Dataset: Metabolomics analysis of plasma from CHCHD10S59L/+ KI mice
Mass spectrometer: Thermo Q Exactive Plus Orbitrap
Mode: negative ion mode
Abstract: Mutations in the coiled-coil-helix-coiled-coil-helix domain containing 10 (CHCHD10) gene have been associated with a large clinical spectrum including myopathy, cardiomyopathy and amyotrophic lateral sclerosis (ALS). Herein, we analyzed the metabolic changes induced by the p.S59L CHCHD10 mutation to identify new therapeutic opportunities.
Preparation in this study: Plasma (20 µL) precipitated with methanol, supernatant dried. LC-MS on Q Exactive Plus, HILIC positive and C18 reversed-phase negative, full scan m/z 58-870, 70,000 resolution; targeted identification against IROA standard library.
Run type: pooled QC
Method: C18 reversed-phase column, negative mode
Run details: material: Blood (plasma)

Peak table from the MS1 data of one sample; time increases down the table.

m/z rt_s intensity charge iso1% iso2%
259.055 625 2.0e5 - - -
244.119 625 1.6e5 - - -
273.135 625 7.6e5 - - -
363.019 625 4.6e5 - - -
141.091 626 2.5e5 - - -
242.176 626 4.5e5 - - -
118.926 626 3.6e5 - - -
146.960 627 5.1e5 - - -
245.140 627 9.5e5 1 13 -
255.122 627 5.9e5 1 12 -
482.084 627 1.9e5 - - -
259.119 628 4.2e5 1 15 -
268.117 628 1.8e5 - - -
117.918 628 6.2e5 - - -
323.109 628 2.4e5 - - -
173.118 628 1.8e5 - - -
239.048 629 3.2e5 - - -
609.317 629 3.1e5 1 31 -
299.151 629 5.4e5 1 14 -
365.198 629 2.5e5 1 25 -
385.235 629 2.5e5 1 16 -
211.097 629 2.0e5 - - -
485.197 629 1.7e5 1 36 -
118.926 630 3.3e5 - - -
313.120 630 2.0e5 - - -
475.205 630 3.5e5 1 25 -
239.078 630 2.2e5 - - -
197.118 631 4.0e5 - - -
118.926 631 3.3e5 - - -
289.166 631 3.1e5 1 14 -
335.172 631 1.8e5 - - -
239.129 632 1.9e5 - - -
261.171 632 8.6e5 1 14 -
411.251 632 2.4e5 1 24 -
301.039 632 2.2e5 - - -
325.166 632 1.8e5 - - -
214.145 633 3.1e5 - - -
239.090 633 1.7e5 - - -
266.989 633 2.1e5 - - -
118.926 633 3.2e5 - - -
364.136 633 3.0e5 1 16 -
360.240 633 1.8e5 - - -
372.240 633 1.7e5 - - -
296.148 634 1.1e6 1 20 -
179.107 634 2.6e5 - - -
301.123 634 1.7e5 - - -
213.113 634 6.0e5 - - -
117.918 634 7.4e5 - - -
159.102 634 6.1e5 - - -
257.140 634 4.7e5 1 15 -
100.925 635 2.8e5 - - -
170.118 635 1.6e5 - - -
146.960 635 6.0e5 - - -
113.023 635 2.9e5 - - -
214.108 635 2.9e5 - - -
117.918 636 8.2e5 - - -
114.933 636 7.4e5 - - -
413.267 636 5.5e5 1 21 -
61.987 636 4.0e5 - - -
118.926 636 3.9e5 - - -
272.151 636 2.7e5 - - -
117.924 636 2.5e5 - - -
110.975 636 2.1e5 - - -
453.191 636 2.0e5 - - -
134.864 636 1.8e5 - - -
136.891 636 1.7e5 - - -
612.317 636 6.6e5 - - -
441.171 636 6.1e5 1 40 -
682.320 636 5.9e5 1 28 -
589.390 636 4.4e5 1 38 -
273.135 636 4.0e5 - - -
132.941 636 3.0e5 - - -
169.086 636 2.4e5 - - -
259.119 636 2.1e5 - - -
415.282 636 2.0e5 - - -
750.308 636 1.8e5 - - -
102.956 636 6.5e5 - - -
128.949 636 6.2e5 - - -
305.137 636 4.1e5 - - -
403.198 636 2.3e5 - - -
394.891 636 2.1e5 - - -
165.978 636 1.9e5 - - -
548.371 636 1.7e5 - - -
331.176 636 1.6e5 - - -
245.013 636 5.1e5 - - -
153.018 636 2.8e5 - - -
467.314 636 2.1e5 - - -
217.017 637 2.8e5 - - -
246.887 637 1.6e5 - - -
104.953 637 2.6e5 - - -
141.091 637 2.2e5 - - -
225.113 637 1.8e5 - - -
317.161 637 1.6e5 - - -
185.081 637 2.8e5 - - -
503.215 637 2.6e5 - - -
208.061 637 5.1e5 1 16 -
520.911 637 1.6e5 - - -
146.938 638 4.6e5 - - -
326.234 638 3.1e5 - - -
308.224 638 2.0e5 - - -
